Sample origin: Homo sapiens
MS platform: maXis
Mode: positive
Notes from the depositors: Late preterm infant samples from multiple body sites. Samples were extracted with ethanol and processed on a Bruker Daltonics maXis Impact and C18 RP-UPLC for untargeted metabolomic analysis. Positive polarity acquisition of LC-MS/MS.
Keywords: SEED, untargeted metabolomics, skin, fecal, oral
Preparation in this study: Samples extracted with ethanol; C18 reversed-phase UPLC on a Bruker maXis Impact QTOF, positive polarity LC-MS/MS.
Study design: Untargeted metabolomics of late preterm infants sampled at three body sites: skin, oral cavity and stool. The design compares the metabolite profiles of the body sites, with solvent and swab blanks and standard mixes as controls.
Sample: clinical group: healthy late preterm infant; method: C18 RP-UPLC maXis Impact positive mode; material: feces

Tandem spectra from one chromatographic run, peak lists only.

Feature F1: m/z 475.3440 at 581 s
83.0850 2
105.0324 11
106.0392 4
107.0855 4
121.1022 3
149.0607 95
150.0629 8
217.1259 2
265.2517 2
309.2121 3
309.2814 100
310.2831 20
311.2850 3
473.3391 5

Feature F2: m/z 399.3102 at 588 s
115.9674 5
379.3211 4
396.4577 16
397.2900 5
397.4578 7
399.3097 100

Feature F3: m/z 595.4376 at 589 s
236.2389 11
252.2701 10
264.2702 100
265.2740 20
266.2766 3
282.2806 17
283.2817 3
315.1946 16
316.1983 3
317.2092 5
576.5759 6
577.5778 2
593.5159 6
595.4365 31

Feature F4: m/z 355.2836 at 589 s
310.3510 5
352.3581 5
353.3632 7
355.2841 100

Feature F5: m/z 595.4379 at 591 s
236.2390 15
237.2422 3
252.2698 10
254.2501 3
264.2702 100
265.2732 19
282.2807 19
283.2846 3
315.1949 9
317.2090 3
576.5751 6
577.5792 3
593.5153 3
595.4369 20

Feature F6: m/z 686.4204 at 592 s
247.0863 11
275.0855 9
404.1624 100
405.1661 30
406.1717 3
512.3084 2
527.3315 4
555.2364 2
555.3267 60
556.3288 25
557.3313 5
640.4207 3
683.4193 2
686.4200 60

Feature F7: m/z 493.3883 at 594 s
93.0707 7
109.1021 5
187.0378 12
336.8085 5
381.8073 4
426.7981 4
453.3393 8
493.3888 100

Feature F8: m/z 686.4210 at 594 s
247.0863 7
275.0829 5
404.1619 100
405.0972 4
405.1678 31
406.1644 6
555.3246 57
556.3235 16
557.3337 6
683.5212 5
684.4922 4
686.4217 54

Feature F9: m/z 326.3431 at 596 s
83.0846 4
88.0758 4
115.9660 4
116.9730 4
228.8948 7
233.8983 12
238.8798 4
256.2636 8
256.8968 5
261.8982 6
270.2788 7
308.3324 8
324.3304 5
326.3424 100

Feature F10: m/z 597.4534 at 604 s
236.2386 17
237.2425 4
252.2700 5
254.2517 3
264.2707 52
265.2729 12
282.2802 11
317.2102 60
318.2135 12
319.2217 3
497.3633 5
576.5750 4
577.5766 3
597.4531 100

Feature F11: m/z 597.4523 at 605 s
195.1018 3
236.2394 15
237.2407 4
252.2695 7
254.2477 3
264.2699 74
265.2715 14
282.2821 12
317.1750 16
317.2105 60
318.2125 10
319.2224 3
576.5751 4
597.4531 100

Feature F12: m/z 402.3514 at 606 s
108.0576 4
121.0658 4
136.0527 31
137.0604 100
138.0676 38
139.0722 3
149.0607 5
149.0971 5
150.0681 14
163.0756 10
177.0922 71
178.0958 9
191.1080 6
402.3518 41
